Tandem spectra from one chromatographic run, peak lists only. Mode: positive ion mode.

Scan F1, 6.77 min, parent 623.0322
540.0036 ... 100
623.0322 ... 91
477.9852 ... 37
558.0146 ... 32
393.9630 ... 24
475.9894 ... 23
455.9828 ... 18
413.9701 ... 14
415.9652 ... 13
331.9428 ... 12
541.0071 ... 8
351.9508 ... 8
457.9784 ... 7
289.9282 ... 6
353.9468 ... 5
478.9814 ... 5
290.9136 ... 5
287.9354 ... 4
373.9557 ... 4

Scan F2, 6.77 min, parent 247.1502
124.0573 ... 100
148.0604 ... 25
154.0469 ... 13
165.0886 ... 11
120.0512 ... 10
107.0286 ... 7
98.0263 ... 4

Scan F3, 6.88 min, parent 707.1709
707.1702 ... 100
357.0577 ... 18
223.0445 ... 14
355.0586 ... 10
431.0820 ... 9
286.9950 ... 9
356.0635 ... 9
299.0507 ... 8
361.0186 ... 8
359.0208 ... 7
373.0896 ... 6
360.0178 ... 6
225.0447 ... 5
225.0255 ... 5
301.0427 ... 5
194.9804 ... 5
283.0343 ... 5
537.4831 ... 4
300.0489 ... 4
372.0943 ... 4
167.0330 ... 4
284.9958 ... 4
343.0023 ... 3
285.9914 ... 3
226.0374 ... 3
268.9810 ... 3
342.0224 ... 3
149.0177 ... 3

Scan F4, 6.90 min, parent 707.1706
707.1697 ... 100
357.0595 ... 25
355.0615 ... 19
356.0608 ... 13
299.0480 ... 12
361.0155 ... 12
301.0457 ... 9
359.0191 ... 9
284.9964 ... 8
360.0190 ... 8
223.0463 ... 8
285.9959 ... 6
225.0278 ... 6
286.9973 ... 6
431.0825 ... 5
300.0536 ... 5
297.0716 ... 4
373.0891 ... 4
343.0035 ... 4
167.0312 ... 4
224.0445 ... 4
194.9798 ... 4
362.0172 ... 3
226.0244 ... 3
358.0561 ... 3
372.0921 ... 3
430.0816 ... 3
227.0232 ... 3

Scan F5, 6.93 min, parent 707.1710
707.1718 ... 100
357.0592 ... 24
355.0604 ... 18
356.0618 ... 13
284.9976 ... 13
299.0497 ... 12
300.0511 ... 12
361.0160 ... 12
223.0434 ... 11
359.0210 ... 11
301.0490 ... 9
360.0220 ... 9
225.0246 ... 7
431.0801 ... 7
358.0587 ... 7
373.0901 ... 6
167.0307 ... 6
372.0897 ... 5
285.9976 ... 5
194.9831 ... 5
286.9934 ... 5
227.0203 ... 4
149.0189 ... 4
224.0490 ... 3
268.9747 ... 3
226.0277 ... 3
283.0324 ... 3
266.9826 ... 3

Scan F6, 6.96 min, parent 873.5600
873.5589 ... 100
631.3318 ... 5
645.3442 ... 5
632.3268 ... 2
285.2263 ... 2
299.2404 ... 1
510.4559 ... 1
646.3480 ... 1

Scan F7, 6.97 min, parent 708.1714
708.1715 ... 100
537.4869 ... 22
194.9807 ... 13
341.2643 ... 13
593.5551 ... 13
223.0457 ... 13
495.2685 ... 12
285.9940 ... 11
299.0491 ... 11
356.0623 ... 10
302.0488 ... 10
357.0565 ... 9
663.4476 ... 8
705.4622 ... 8
196.9748 ... 8
225.0343 ... 8
284.7997 ... 8
371.0980 ... 8
551.3370 ... 8

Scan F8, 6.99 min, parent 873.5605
873.5596 ... 100
631.3295 ... 6
645.3433 ... 5
646.3517 ... 2
285.2289 ... 2
299.2458 ... 2
510.4561 ... 1
194.9796 ... 1
632.3334 ... 1
300.2544 ... 1
359.0209 ... 1

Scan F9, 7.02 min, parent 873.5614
873.5579 ... 100
645.3472 ... 8
631.3289 ... 4
285.2318 ... 4
646.3480 ... 3
510.4589 ... 2
300.2434 ... 2

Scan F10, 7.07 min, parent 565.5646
282.2661 ... 100
310.2986 ... 90
283.2698 ... 20
311.3000 ... 20
327.3262 ... 18
299.2928 ... 18
281.2818 ... 15
309.3140 ... 14
565.5612 ... 4

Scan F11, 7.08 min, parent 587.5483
587.5471 ... 100
558.0144 ... 19
585.4337 ... 11
437.1861 ... 2

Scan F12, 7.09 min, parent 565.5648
282.2645 ... 100
310.2991 ... 92
311.3021 ... 24
283.2675 ... 17
309.3138 ... 16
299.2917 ... 15
327.3256 ... 14
281.2810 ... 11
565.5627 ... 5
328.3258 ... 5

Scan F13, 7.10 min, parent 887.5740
887.5765 ... 100
645.3466 ... 13
646.3461 ... 4
300.2442 ... 2
299.2434 ... 2
524.4689 ... 1
523.4656 ... 1
194.9807 ... 1
313.2538 ... 1

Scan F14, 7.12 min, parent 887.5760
887.5750 ... 100
645.3456 ... 11
646.3484 ... 3
299.2449 ... 2
300.2490 ... 1
524.4716 ... 1
127.0097 ... 1
647.3654 ... 1
631.3319 ... 1
523.4676 ... 1

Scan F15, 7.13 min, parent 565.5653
310.2987 ... 100
282.2649 ... 97
311.3017 ... 28
283.2689 ... 26
281.2811 ... 23
299.2927 ... 22
309.3140 ... 21
327.3250 ... 18
328.3271 ... 7
300.2961 ... 5

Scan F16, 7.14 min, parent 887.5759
887.5752 ... 100
645.3468 ... 9
646.3514 ... 4
631.3280 ... 2
299.2434 ... 2
300.2490 ... 1
659.3630 ... 1
647.3511 ... 1
524.4677 ... 1
365.0945 ... 1
523.4603 ... 1
127.0082 ... 1
632.3315 ... 1

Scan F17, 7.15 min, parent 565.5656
282.2649 ... 100
310.2985 ... 97
311.3020 ... 28
299.2925 ... 24
283.2690 ... 21
281.2800 ... 20
327.3257 ... 19
309.3143 ... 15
328.3293 ... 6
300.2997 ... 5
565.5608 ... 5

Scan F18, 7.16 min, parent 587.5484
587.5487 ... 100
558.0115 ... 11
586.0469 ... 3
437.1848 ... 2
310.2965 ... 2
393.9595 ... 1

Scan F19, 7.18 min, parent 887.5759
887.5743 ... 100
645.3484 ... 7
631.3287 ... 3
646.3503 ... 2
523.4706 ... 2
632.3350 ... 1
659.3655 ... 1
194.9850 ... 1
299.2390 ... 1
80.9097 ... 1
285.2308 ... 1
647.3512 ... 1
347.0954 ... 1

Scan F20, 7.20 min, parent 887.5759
887.5762 ... 100
645.3467 ... 6
631.3309 ... 4
646.3492 ... 2
299.2431 ... 2
659.3691 ... 1
632.3366 ... 1
660.3646 ... 1
284.8025 ... 1
314.2737 ... 1
523.4783 ... 1
348.0897 ... 1
313.2648 ... 1

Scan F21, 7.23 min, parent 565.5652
282.2655 ... 100
310.2987 ... 94
311.3023 ... 23
309.3147 ... 21
283.2687 ... 20
299.2921 ... 18
281.2809 ... 18
327.3258 ... 16
300.2969 ... 5
565.5655 ... 5
328.3293 ... 4

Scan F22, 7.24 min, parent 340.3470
340.3449 ... 100
256.2422 ... 10
338.3327 ... 9
83.0499 ... 8
95.0519 ... 7
149.1058 ... 7
102.0578 ... 6
338.2705 ... 6

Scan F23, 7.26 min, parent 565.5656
282.2654 ... 100
310.2986 ... 97
311.3019 ... 27
283.2694 ... 22
327.3258 ... 19
299.2919 ... 18
309.3149 ... 18
281.2812 ... 17
328.3286 ... 5
312.3057 ... 5
300.2959 ... 4
565.5635 ... 4

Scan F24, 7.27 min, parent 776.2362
355.0603 ... 100
299.0495 ... 52
359.0193 ... 43
356.0610 ... 37
223.0454 ... 33
371.0915 ... 25
284.9963 ... 22
357.0577 ... 20
429.0818 ... 17
360.0207 ... 16
225.0245 ... 15
300.0502 ... 14
281.0366 ... 11
372.0917 ... 11
430.0832 ... 11
297.0687 ... 10
167.0299 ... 9
341.0063 ... 9
361.0183 ... 9
373.0841 ... 8
149.0199 ... 7
285.9984 ... 7
266.9833 ... 7
301.0478 ... 7
445.1149 ... 6
415.0281 ... 6
73.0080 ... 6
224.0447 ... 6

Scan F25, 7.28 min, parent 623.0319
540.0038 ... 100
623.0312 ... 83
477.9857 ... 38
558.0151 ... 33
393.9625 ... 25
475.9895 ... 22
455.9814 ... 18
331.9424 ... 15
413.9713 ... 14
415.9663 ... 12
351.9508 ... 10
541.0075 ... 10
289.9295 ... 7
457.9799 ... 7
290.9132 ... 5
353.9440 ... 5
373.9569 ... 5
269.9231 ... 5
329.9454 ... 4

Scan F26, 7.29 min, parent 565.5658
282.2654 ... 100
310.2986 ... 99
311.3026 ... 26
283.2685 ... 23
327.3259 ... 19
299.2931 ... 17
309.3138 ... 17
281.2803 ... 17
565.5635 ... 8
328.3283 ... 5
300.2958 ... 4

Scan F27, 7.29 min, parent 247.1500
124.0573 ... 100
148.0596 ... 34
165.0892 ... 11
154.0482 ... 9
107.0275 ... 9
120.0503 ... 8
83.0242 ... 5
125.0619 ... 5

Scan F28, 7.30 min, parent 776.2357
355.0603 ... 100
299.0485 ... 55
359.0200 ... 46
356.0619 ... 37
223.0446 ... 33
371.0922 ... 28
284.9966 ... 24
429.0825 ... 22
357.0587 ... 19
300.0490 ... 17
225.0244 ... 16
372.0948 ... 11
167.0316 ... 11
224.0459 ... 10
281.0372 ... 10
361.0184 ... 10
430.0829 ... 10
360.0204 ... 10
194.9823 ... 10
149.0185 ... 9
431.0838 ... 9
301.0439 ... 9
73.0087 ... 8
285.9957 ... 8
266.9849 ... 8
341.0077 ... 7
373.0842 ... 7
297.0709 ... 7

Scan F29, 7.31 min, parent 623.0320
540.0034 ... 100
623.0313 ... 87
477.9861 ... 38
558.0151 ... 32
393.9630 ... 26
475.9900 ... 23
455.9825 ... 21
415.9653 ... 16
413.9697 ... 16
331.9431 ... 12
351.9507 ... 9
541.0073 ... 8
289.9295 ... 8
457.9785 ... 7
333.9387 ... 5
287.9336 ... 5
290.9142 ... 5
373.9565 ... 5
353.9448 ... 5
291.9262 ... 5
395.9573 ... 4
311.9350 ... 4
269.9216 ... 4
329.9474 ... 4

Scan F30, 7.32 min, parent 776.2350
355.0597 ... 100
194.9811 ... 52
359.0177 ... 52
299.0487 ... 47
356.0598 ... 44
223.0447 ... 34
429.0800 ... 30
357.0577 ... 27
284.9977 ... 24
225.0277 ... 19
361.0180 ... 18
371.0869 ... 17
281.0356 ... 14
372.0938 ... 13
360.0179 ... 13
149.0185 ... 13
300.0457 ... 12
430.0848 ... 11
266.9859 ... 10
415.0267 ... 10
297.0680 ... 9
301.0477 ... 9
167.0331 ... 9
445.1126 ... 8
73.0083 ... 7
341.0057 ... 7
579.5346 ... 6
342.0127 ... 6

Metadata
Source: Staphylococcus sp.
Acquired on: impact HD
Sample: extract: SPE HLB, 100% MeOH elution; medium: TSB; material: culture extract of skin isolate; setting: human skin isolate
Dataset: Human Skin Microbiome Isolates
